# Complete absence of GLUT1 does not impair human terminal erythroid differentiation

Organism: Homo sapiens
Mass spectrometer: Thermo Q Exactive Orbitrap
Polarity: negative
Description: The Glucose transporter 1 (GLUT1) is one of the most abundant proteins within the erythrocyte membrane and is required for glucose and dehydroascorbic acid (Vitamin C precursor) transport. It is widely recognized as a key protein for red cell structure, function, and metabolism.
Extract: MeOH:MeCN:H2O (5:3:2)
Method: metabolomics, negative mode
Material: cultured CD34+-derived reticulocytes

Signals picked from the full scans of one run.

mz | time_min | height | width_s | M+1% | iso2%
114.933 | 1.83 | 8.9e4 | 23 | - | -
165.040 | 1.84 | 1.3e6 | 3 | 4 | 7
149.008 | 1.84 | 1.6e5 | 3 | - | -
211.046 | 1.84 | 1.4e5 | 2 | - | -
166.039 | 1.84 | 1.4e5 | 3 | - | -
225.061 | 1.84 | 7.0e4 | 2 | - | -
197.060 | 1.85 | 1.1e5 | 20 | 15 | -
378.241 | 1.85 | 8.7e4 | 9 | 19 | -
237.091 | 1.85 | 6.2e4 | 14 | - | -
223.028 | 1.86 | 9.9e5 | 3 | 3 | 9
144.044 | 1.86 | 4.5e5 | 2 | 8 | -
241.038 | 1.86 | 2.2e5 | 3 | - | -
224.027 | 1.86 | 1.3e5 | 3 | 7 | -
345.050 | 1.86 | 6.3e4 | 8 | 14 | 9
146.965 | 1.86 | 6.0e4 | 7 | - | -
117.927 | 1.87 | 1.9e5 | 23 | - | -
297.153 | 1.88 | 2.0e6 | 2 | 17 | 4
265.148 | 1.88 | 1.1e6 | 2 | 12 | 4
138.018 | 1.88 | 1.0e5 | 4 | - | -
365.140 | 1.88 | 9.7e4 | 2 | - | -
231.175 | 1.88 | 7.1e4 | 2 | - | -
566.346 | 1.88 | 6.8e4 | 3 | 29 | -
339.181 | 1.88 | 6.5e4 | 2 | - | -
221.117 | 1.89 | 3.6e5 | 1 | 16 | -
237.098 | 1.89 | 7.9e4 | 9 | 6 | -
311.168 | 1.91 | 4.7e6 | 2 | 19 | 5
379.156 | 1.91 | 1.8e5 | 2 | 19 | -
411.094 | 1.91 | 8.9e4 | 2 | - | -
279.163 | 1.91 | 7.0e4 | 2 | - | -
353.200 | 1.92 | 1.5e5 | 2 | 14 | -
393.172 | 1.92 | 1.4e5 | 2 | 22 | -
557.288 | 1.92 | 8.2e4 | 2 | 37 | -
152.034 | 1.92 | 7.1e4 | 2 | - | -
183.012 | 1.92 | 6.0e4 | 4 | - | -
325.184 | 1.93 | 4.6e6 | 2 | 20 | 4
162.055 | 1.93 | 1.1e5 | 2 | - | -
425.109 | 1.93 | 1.0e5 | 2 | 27 | -
213.149 | 1.93 | 7.9e4 | 4 | 13 | -
397.226 | 1.93 | 7.8e4 | 1 | - | -
216.853 | 1.93 | 6.7e4 | 7 | - | -
559.304 | 1.94 | 8.9e4 | 2 | 33 | -
509.288 | 1.94 | 7.6e4 | 2 | 27 | -
339.200 | 1.95 | 3.5e6 | 2 | 20 | 4
236.105 | 1.95 | 1.2e6 | 2 | 13 | -
221.154 | 1.95 | 7.4e5 | 2 | 14 | -
220.146 | 1.95 | 2.0e5 | 2 | - | -
407.187 | 1.95 | 6.5e4 | 2 | 20 | -
439.125 | 1.95 | 6.1e4 | 2 | - | -
293.176 | 1.96 | 7.7e6 | 2 | 18 | 2
599.320 | 1.96 | 8.0e5 | 2 | 31 | 6
524.299 | 1.96 | 2.5e5 | 2 | 27 | -
329.152 | 1.96 | 1.9e5 | 2 | 19 | 35
361.163 | 1.96 | 1.7e5 | 2 | 20 | -
356.171 | 1.96 | 1.6e5 | 2 | 21 | -
277.181 | 1.96 | 1.2e5 | 2 | 20 | -
337.205 | 1.96 | 1.1e5 | 1 | - | -
473.282 | 1.96 | 8.1e5 | 2 | 30 | 6
309.171 | 1.96 | 3.4e5 | 2 | 19 | -
217.086 | 1.96 | 9.6e4 | 2 | - | -
297.047 | 1.97 | 5.5e5 | 2 | - | -
298.046 | 1.97 | 1.0e5 | 2 | - | -
299.044 | 1.97 | 7.4e4 | 3 | 15 | -
315.058 | 1.97 | 6.8e4 | 2 | - | -
351.072 | 1.98 | 2.4e5 | 2 | 18 | -
622.336 | 1.98 | 9.8e4 | 2 | 34 | -
215.051 | 1.98 | 7.3e4 | 3 | - | -
365.088 | 1.98 | 6.8e4 | 2 | - | -
666.060 | 1.99 | 1.4e5 | 2 | 40 | -
489.277 | 1.99 | 1.0e5 | 2 | - | -
135.893 | 1.99 | 7.4e4 | 9 | - | -
143.106 | 2.00 | 2.2e5 | 2 | - | -
239.059 | 2.01 | 1.7e7 | 2 | - | -
223.028 | 2.01 | 1.1e7 | 2 | - | -
240.058 | 2.01 | 2.1e6 | 2 | 11 | 7
241.056 | 2.01 | 1.7e6 | 2 | 3 | 3
224.027 | 2.01 | 1.6e6 | 2 | 9 | 6
225.025 | 2.01 | 1.1e6 | 2 | 3 | 3
91.021 | 2.01 | 2.0e5 | 2 | - | -
149.008 | 2.01 | 9.1e4 | 2 | - | -
74.989 | 2.01 | 8.6e4 | 2 | - | -
285.065 | 2.01 | 7.1e4 | 2 | - | -
810.529 | 2.02 | 1.3e6 | 6 | 49 | 18
804.576 | 2.02 | 9.1e4 | 8 | 50 | 18
808.513 | 2.02 | 6.7e4 | 7 | 50 | -
836.544 | 2.02 | 1.9e5 | 6 | 60 | -
838.559 | 2.02 | 1.6e5 | 5 | 52 | 15
834.528 | 2.02 | 1.0e5 | 7 | 54 | -
395.243 | 2.03 | 2.8e6 | 2 | 24 | 4
431.220 | 2.03 | 4.8e5 | 2 | 24 | 32
458.239 | 2.03 | 2.2e5 | 2 | 21 | -
393.228 | 2.03 | 7.8e4 | 2 | 28 | -
465.304 | 2.04 | 8.5e5 | 2 | 28 | -
223.133 | 2.04 | 6.3e5 | 2 | 13 | -
239.128 | 2.04 | 1.9e5 | 2 | 13 | -
195.138 | 2.04 | 8.5e4 | 2 | - | -
249.149 | 2.06 | 1.1e5 | 2 | - | -
371.066 | 2.07 | 5.2e5 | 2 | 27 | 16
167.019 | 2.07 | 8.2e4 | 2 | - | -
157.122 | 2.08 | 7.3e5 | 2 | 9 | -
211.133 | 2.08 | 1.3e5 | 2 | 11 | -
194.081 | 2.08 | 1.6e5 | 2 | - | -
345.168 | 2.08 | 5.8e4 | 2 | - | -
277.180 | 2.09 | 2.8e7 | 2 | 18 | 2
685.453 | 2.09 | 7.6e4 | 2 | 47 | -
275.165 | 2.10 | 1.4e5 | 2 | 21 | -
293.176 | 2.10 | 1.3e5 | 2 | 16 | -
419.151 | 2.10 | 6.7e4 | 10 | 32 | 45
446.170 | 2.10 | 6.6e4 | 13 | 29 | 13
901.544 | 2.10 | 6.2e4 | 3 | 45 | 19
225.149 | 2.11 | 2.1e5 | 2 | 16 | -
263.165 | 2.12 | 6.4e4 | 2 | - | -
313.078 | 2.12 | 2.3e7 | 1 | 23 | 14
91.020 | 2.12 | 8.8e6 | 1 | 2 | 3
297.047 | 2.12 | 5.5e6 | 1 | - | -
298.046 | 2.12 | 1.1e6 | 1 | 6 | 7
299.043 | 2.12 | 7.3e5 | 1 | - | -
74.989 | 2.12 | 5.2e5 | 2 | - | -
316.074 | 2.12 | 4.4e5 | 1 | 9 | -
92.020 | 2.12 | 4.3e5 | 1 | 6 | -
317.071 | 2.12 | 1.6e5 | 1 | - | -
349.055 | 2.12 | 1.6e5 | 2 | 20 | 52
359.084 | 2.12 | 1.3e5 | 1 | 17 | -
257.175 | 2.13 | 6.1e4 | 2 | - | -
869.533 | 2.14 | 5.8e4 | 2 | 60 | -
819.518 | 2.14 | 7.7e4 | 2 | 49 | -
171.138 | 2.15 | 7.5e5 | 2 | 11 | -
241.038 | 2.16 | 6.1e4 | 3 | - | -
305.197 | 2.17 | 1.4e6 | 19 | 13 | 7
351.202 | 2.17 | 1.1e6 | 17 | 17 | -
453.271 | 2.17 | 5.3e5 | 31 | 28 | 6
271.228 | 2.17 | 5.1e5 | 2 | 17 | -
365.164 | 2.17 | 2.1e5 | 19 | 19 | 10
411.169 | 2.17 | 1.5e5 | 17 | 26 | -
470.261 | 2.17 | 1.2e5 | 15 | - | -
857.518 | 2.17 | 8.8e4 | 2 | 50 | 13
500.278 | 2.18 | 1.2e5 | 3 | 30 | -
341.174 | 2.18 | 7.7e4 | 19 | - | -
389.275 | 2.18 | 7.1e4 | 12 | - | -
883.534 | 2.18 | 5.8e4 | 4 | 61 | -
269.212 | 2.19 | 3.9e5 | 3 | 16 | -
599.359 | 2.21 | 6.6e5 | 2 | 39 | 8
635.335 | 2.21 | 1.1e5 | 2 | 36 | 29
425.185 | 2.21 | 7.9e4 | 19 | - | -
662.354 | 2.21 | 7.0e4 | 2 | 52 | -
233.154 | 2.22 | 1.1e6 | 2 | 16 | -
366.221 | 2.22 | 8.7e4 | 18 | 11 | 9
185.154 | 2.23 | 1.8e5 | 3 | 14 | -
821.533 | 2.23 | 8.1e4 | 3 | 40 | -
247.170 | 2.23 | 6.4e4 | 2 | - | -
149.008 | 2.23 | 1.0e7 | 2 | 3 | 6
150.008 | 2.23 | 1.0e6 | 2 | 5 | 4
74.989 | 2.23 | 4.5e5 | 1 | - | -
91.020 | 2.23 | 3.8e5 | 2 | - | -
429.213 | 2.23 | 3.7e5 | 2 | 31 | 6
137.890 | 2.23 | 1.2e5 | 2 | - | -
73.010 | 2.23 | 7.3e4 | 2 | - | -
165.040 | 2.24 | 6.3e7 | 2 | 4 | 7
166.039 | 2.24 | 6.4e6 | 2 | 6 | 3
74.989 | 2.24 | 3.1e5 | 1 | - | -
423.074 | 2.24 | 2.6e5 | 2 | 30 | 56
387.097 | 2.24 | 2.6e5 | 1 | 27 | 14
433.102 | 2.24 | 1.5e5 | 1 | 31 | 19
225.061 | 2.24 | 9.9e4 | 2 | - | -
169.033 | 2.24 | 7.2e4 | 1 | - | -
211.045 | 2.24 | 6.7e4 | 1 | - | -
738.508 | 2.25 | 6.1e5 | 12 | 44 | 12
539.338 | 2.25 | 9.8e4 | 1 | - | -
205.159 | 2.28 | 2.4e6 | 2 | 15 | 1
365.218 | 2.29 | 4.6e5 | 19 | - | -
250.144 | 2.29 | 4.1e5 | 2 | 16 | -
395.243 | 2.30 | 4.2e5 | 2 | 22 | 4
707.393 | 2.30 | 6.3e4 | 2 | 55 | -
539.338 | 2.31 | 1.7e5 | 2 | 34 | -
299.259 | 2.32 | 3.5e5 | 2 | 21 | -
199.169 | 2.32 | 1.2e6 | 2 | 12 | -
529.465 | 2.32 | 6.9e4 | 2 | 42 | -
297.243 | 2.33 | 4.4e5 | 2 | 19 | -
885.549 | 2.34 | 1.1e6 | 4 | 51 | 17
687.411 | 2.34 | 5.9e4 | 2 | 46 | -
269.212 | 2.36 | 9.5e4 | 2 | 20 | -
671.416 | 2.36 | 8.8e4 | 2 | 40 | -
467.286 | 2.37 | 2.5e5 | 31 | 27 | -
407.265 | 2.37 | 2.5e5 | 30 | 27 | -
449.294 | 2.37 | 1.5e5 | 45 | 34 | 26
89.023 | 2.37 | 1.4e5 | 16 | - | -
121.028 | 2.37 | 7.0e4 | 9 | - | -
225.185 | 2.37 | 5.9e4 | 2 | 17 | -
389.309 | 2.38 | 5.1e6 | 73 | 26 | 3
764.523 | 2.38 | 2.0e5 | 29 | 46 | -
561.158 | 2.38 | 1.2e5 | 2 | 42 | -
575.174 | 2.38 | 6.7e4 | 2 | 42 | -
774.544 | 2.38 | 6.6e4 | 16 | - | -
727.442 | 2.38 | 5.9e4 | 2 | 59 | -
271.228 | 2.39 | 7.0e4 | 2 | 18 | -
239.059 | 2.40 | 1.6e7 | 2 | 1 | 10
223.028 | 2.40 | 1.1e7 | 2 | 3 | 10
165.040 | 2.40 | 7.7e6 | 2 | 4 | 6
240.058 | 2.40 | 2.0e6 | 2 | 11 | 6
224.027 | 2.40 | 1.4e6 | 2 | 7 | 5
149.008 | 2.40 | 1.3e6 | 2 | 3 | 6
166.039 | 2.40 | 7.8e5 | 2 | 5 | 3
497.092 | 2.40 | 3.2e5 | 2 | 35 | 53
507.121 | 2.40 | 2.0e5 | 2 | 44 | 25
74.989 | 2.40 | 1.3e5 | 2 | - | -
150.008 | 2.40 | 1.2e5 | 2 | - | -
89.023 | 2.40 | 1.2e5 | 1 | 5 | -
429.213 | 2.41 | 3.7e5 | 2 | 33 | 5
112.984 | 2.42 | 1.1e5 | 18 | - | -
118.925 | 2.42 | 6.2e4 | 14 | - | -
213.185 | 2.43 | 2.3e5 | 2 | 14 | -
655.421 | 2.44 | 4.9e6 | 2 | 44 | 10
691.398 | 2.44 | 8.1e5 | 2 | 44 | 33
718.417 | 2.44 | 3.6e5 | 2 | 42 | 11
701.426 | 2.44 | 2.0e5 | 2 | 45 | 13
187.096 | 2.44 | 6.0e4 | 2 | - | -
653.405 | 2.44 | 1.8e5 | 2 | 40 | -
171.101 | 2.47 | 1.5e5 | 3 | 12 | -
327.233 | 2.47 | 1.1e5 | 2 | 24 | -
559.345 | 2.49 | 6.1e4 | 2 | 37 | -
239.201 | 2.50 | 1.9e5 | 3 | 14 | -
299.259 | 2.50 | 1.0e5 | 2 | 17 | -
750.543 | 2.50 | 7.6e4 | 25 | 45 | -
157.086 | 2.50 | 7.2e4 | 2 | - | -
582.510 | 2.50 | 6.1e4 | 7 | 36 | -
716.523 | 2.50 | 1.4e5 | 25 | 45 | -
375.293 | 2.51 | 4.8e6 | 47 | 24 | 3
136.890 | 2.51 | 1.4e6 | 2 | - | -
519.390 | 2.51 | 1.1e6 | 39 | 39 | 6
135.893 | 2.51 | 4.8e5 | 2 | - | -
810.529 | 2.51 | 3.8e5 | 28 | 53 | 20
429.213 | 2.51 | 3.7e5 | 2 | 33 | -
443.242 | 2.51 | 2.8e5 | 37 | 26 | 37
701.594 | 2.51 | 2.8e5 | 37 | 50 | 20
132.899 | 2.51 | 2.3e5 | 2 | - | -
137.890 | 2.51 | 1.6e5 | 2 | - | -
887.565 | 2.51 | 1.5e5 | 3 | 48 | 15
836.544 | 2.51 | 7.4e4 | 17 | 51 | -
641.572 | 2.51 | 7.1e4 | 13 | - | -
687.578 | 2.52 | 5.2e5 | 36 | 52 | 17
241.217 | 2.52 | 2.9e5 | 3 | 14 | -
118.925 | 2.52 | 7.2e4 | 6 | - | -
834.529 | 2.52 | 7.1e4 | 20 | 52 | -
403.324 | 2.52 | 6.7e4 | 45 | - | -
303.233 | 2.56 | 8.6e5 | 2 | 22 | 2
227.201 | 2.57 | 4.2e6 | 2 | 16 | 1
557.496 | 2.57 | 2.5e5 | 2 | 40 | 9
329.248 | 2.59 | 1.5e5 | 2 | 22 | -
762.508 | 2.60 | 6.3e4 | 24 | 51 | -
297.243 | 2.62 | 7.2e4 | 2 | 23 | -
253.217 | 2.63 | 4.7e5 | 3 | 16 | -
91.020 | 2.63 | 7.9e4 | 2 | - | -
507.347 | 2.63 | 6.9e4 | 2 | - | -
160.934 | 2.64 | 8.4e4 | 30 | - | -
452.278 | 2.65 | 7.2e4 | 5 | - | -
239.059 | 2.66 | 3.4e6 | 2 | 2 | 10
223.028 | 2.66 | 2.6e6 | 2 | 3 | 9
279.233 | 2.66 | 1.3e6 | 2 | 20 | 2
313.078 | 2.66 | 1.0e6 | 2 | - | -
240.058 | 2.66 | 4.6e5 | 2 | 9 | 6
91.020 | 2.66 | 3.9e5 | 2 | - | -
224.027 | 2.66 | 3.2e5 | 2 | 8 | 5
314.077 | 2.66 | 2.1e5 | 2 | - | -
297.047 | 2.66 | 2.0e5 | 2 | - | -
311.295 | 2.66 | 1.6e5 | 3 | 23 | -
315.075 | 2.66 | 1.4e5 | 2 | - | -
149.008 | 2.66 | 1.3e5 | 3 | - | -
581.140 | 2.66 | 1.1e5 | 2 | 47 | 24
571.111 | 2.66 | 9.3e4 | 2 | 51 | 62
166.039 | 2.66 | 7.7e4 | 3 | - | -
329.248 | 2.67 | 1.7e5 | 2 | 24 | -
569.365 | 2.72 | 6.7e4 | 9 | - | -
241.217 | 2.73 | 1.2e6 | 2 | 16 | -
305.248 | 2.74 | 1.7e5 | 2 | 20 | -
568.361 | 2.75 | 1.9e5 | 10 | - | -
582.377 | 2.75 | 1.1e5 | 9 | 31 | -
804.576 | 2.75 | 8.1e4 | 24 | 44 | -
558.333 | 2.75 | 7.8e4 | 9 | - | -
808.513 | 2.75 | 7.3e4 | 24 | - | -
838.559 | 2.75 | 6.4e4 | 25 | - | -
267.233 | 2.78 | 1.2e5 | 4 | 19 | -
722.513 | 2.80 | 9.2e4 | 25 | 45 | -
331.264 | 2.83 | 5.7e5 | 2 | 26 | -
83.023 | 2.83 | 1.3e5 | 42 | - | -
121.028 | 2.83 | 8.2e4 | 33 | - | -
474.387 | 2.85 | 1.1e5 | 39 | 13 | -
132.866 | 2.85 | 7.7e4 | 14 | - | -
134.893 | 2.90 | 5.3e6 | 6 | - | -
132.899 | 2.90 | 2.8e5 | 6 | - | -
136.890 | 2.91 | 1.7e6 | 6 | - | -
135.893 | 2.91 | 6.2e5 | 6 | 6 | -
429.213 | 2.91 | 4.2e5 | 6 | 31 | 5
485.272 | 2.91 | 1.6e5 | 2 | 32 | -
194.905 | 2.91 | 6.3e4 | 9 | - | -
187.096 | 2.93 | 6.7e4 | 4 | 13 | -
355.158 | 2.93 | 4.0e5 | 2 | 20 | -
351.220 | 2.93 | 1.1e5 | 3 | 21 | -
589.336 | 2.93 | 6.1e4 | 7 | - | -
255.232 | 2.94 | 4.4e7 | 2 | 18 | 1
585.528 | 2.94 | 7.7e5 | 2 | 40 | 7
511.472 | 2.94 | 1.4e5 | 1 | 25 | -
301.238 | 2.94 | 1.2e5 | 2 | 16 | -
417.340 | 2.94 | 6.1e4 | 27 | 36 | -
132.899 | 2.96 | 2.2e5 | 6 | - | -
281.248 | 2.98 | 3.6e6 | 2 | 19 | 2
587.339 | 2.98 | 1.3e5 | 8 | - | -
91.020 | 3.06 | 7.1e4 | 4 | - | -
269.248 | 3.10 | 4.5e5 | 3 | 19 | 2
269.248 | 3.17 | 6.8e5 | 2 | 19 | -
429.213 | 3.28 | 1.3e5 | 2 | - | -
132.866 | 3.42 | 9.7e4 | 32 | - | -
383.189 | 3.47 | 6.1e4 | 2 | - | -
283.264 | 3.48 | 2.3e7 | 3 | 19 | 2
613.559 | 3.48 | 3.6e5 | 3 | 41 | 11
379.252 | 3.48 | 1.3e5 | 2 | 17 | 6
329.269 | 3.48 | 9.4e4 | 2 | 19 | -
567.535 | 3.48 | 7.2e4 | 2 | 39 | -
339.200 | 3.49 | 7.2e4 | 46 | - | -
265.148 | 3.52 | 1.5e5 | 43 | - | -
311.168 | 3.52 | 1.3e5 | 45 | 19 | -
325.184 | 3.52 | 1.2e5 | 47 | 22 | -
134.864 | 3.52 | 6.5e4 | 23 | - | -
135.970 | 3.52 | 6.0e4 | 46 | - | -
132.866 | 3.56 | 1.2e5 | 11 | - | -
429.213 | 3.59 | 1.2e5 | 3 | 30 | -
158.938 | 3.64 | 1.0e6 | 39 | - | -
951.575 | 3.64 | 5.7e5 | 2 | 58 | 40
915.598 | 3.64 | 3.5e5 | 2 | 60 | 17
237.098 | 3.64 | 6.0e4 | 8 | - | -
365.264 | 3.65 | 6.1e5 | 42 | - | -
367.261 | 3.65 | 2.2e5 | 42 | 22 | -
587.339 | 3.65 | 1.4e5 | 8 | 42 | 48
419.151 | 3.65 | 6.7e4 | 9 | 26 | -
171.138 | 3.66 | 6.7e4 | 14 | - | -
712.987 | 3.68 | 1.1e5 | 6 | - | -
723.478 | 3.68 | 8.7e4 | 6 | - | -
509.361 | 3.68 | 1.2e6 | 12 | 38 | 38
533.406 | 3.68 | 1.1e6 | 7 | 37 | 8
519.390 | 3.68 | 1.0e6 | 7 | 36 | 7
677.549 | 3.68 | 8.7e5 | 8 | 51 | 42
305.197 | 3.68 | 7.0e5 | 7 | 14 | 7
701.594 | 3.68 | 5.7e5 | 6 | 52 | 19
473.384 | 3.68 | 4.9e5 | 7 | 36 | 7
365.218 | 3.68 | 2.6e5 | 7 | - | -
351.202 | 3.68 | 2.3e5 | 7 | 18 | -
341.174 | 3.68 | 2.0e5 | 19 | 18 | 44
443.242 | 3.68 | 1.5e5 | 8 | - | -
641.572 | 3.68 | 1.5e5 | 6 | - | -
533.351 | 3.68 | 1.4e5 | 6 | - | -
366.268 | 3.68 | 1.3e5 | 42 | - | -
391.306 | 3.68 | 1.2e5 | 7 | - | -
449.294 | 3.68 | 1.2e5 | 7 | 31 | -
689.582 | 3.68 | 1.1e5 | 6 | 34 | -
617.482 | 3.68 | 1.1e5 | 6 | 49 | 16
593.372 | 3.68 | 1.1e5 | 6 | 39 | 14
365.164 | 3.68 | 9.2e4 | 7 | 24 | -
700.481 | 3.68 | 9.2e4 | 6 | - | -
445.238 | 3.68 | 6.8e4 | 7 | 25 | -
417.340 | 3.68 | 6.7e4 | 7 | - | -
467.286 | 3.68 | 6.2e4 | 6 | 34 | -
253.217 | 3.68 | 6.0e4 | 10 | - | -
241.073 | 3.68 | 5.9e4 | 7 | - | -
116.927 | 3.69 | 1.6e7 | 9 | - | -
117.927 | 3.69 | 1.6e6 | 13 | 5 | 1
114.933 | 3.69 | 8.0e5 | 8 | - | -
255.233 | 3.69 | 6.7e5 | 11 | 17 | -
83.023 | 3.69 | 4.3e5 | 14 | - | -
239.077 | 3.69 | 3.5e5 | 18 | - | -
118.925 | 3.69 | 3.0e5 | 8 | 4 | -
128.009 | 3.69 | 1.4e5 | 6 | - | -
87.007 | 3.69 | 1.3e5 | 7 | - | -
166.992 | 3.69 | 9.9e4 | 56 | - | -
221.121 | 3.69 | 8.7e4 | 8 | - | -
281.248 | 3.69 | 7.1e4 | 11 | - | -
129.054 | 3.69 | 7.0e4 | 12 | - | -
687.578 | 3.70 | 7.8e5 | 6 | 51 | -
711.478 | 3.70 | 3.1e5 | 6 | 68 | -
698.470 | 3.70 | 2.7e5 | 6 | 81 | -
724.485 | 3.70 | 1.7e5 | 3 | 76 | -
794.546 | 3.70 | 1.7e5 | 6 | 55 | 37
710.470 | 3.70 | 1.6e5 | 6 | 91 | -
774.544 | 3.70 | 1.4e5 | 4 | 39 | -
697.462 | 3.70 | 1.3e5 | 3 | 81 | -
579.357 | 3.70 | 1.1e5 | 7 | - | -
684.456 | 3.70 | 9.8e4 | 5 | 55 | -
723.980 | 3.70 | 8.7e4 | 6 | - | -
820.562 | 3.70 | 8.4e4 | 6 | 75 | 58
642.575 | 3.70 | 7.4e4 | 6 | - | -
453.270 | 3.70 | 7.3e4 | 8 | - | -
713.490 | 3.70 | 5.9e4 | 6 | 44 | -
716.523 | 3.71 | 8.2e5 | 4 | 43 | 12
750.544 | 3.71 | 8.1e5 | 4 | 52 | 13
766.539 | 3.71 | 6.2e5 | 6 | 55 | 13
742.539 | 3.71 | 3.3e5 | 4 | 47 | 20
748.528 | 3.71 | 2.8e5 | 6 | 49 | -
685.462 | 3.71 | 2.0e5 | 6 | 72 | -
99.924 | 3.71 | 1.5e5 | 16 | - | -
764.524 | 3.71 | 1.4e5 | 4 | 39 | -
738.508 | 3.71 | 1.4e5 | 6 | 50 | -
737.537 | 3.71 | 8.4e4 | 6 | 39 | 17
722.513 | 3.71 | 8.2e4 | 6 | 72 | 29
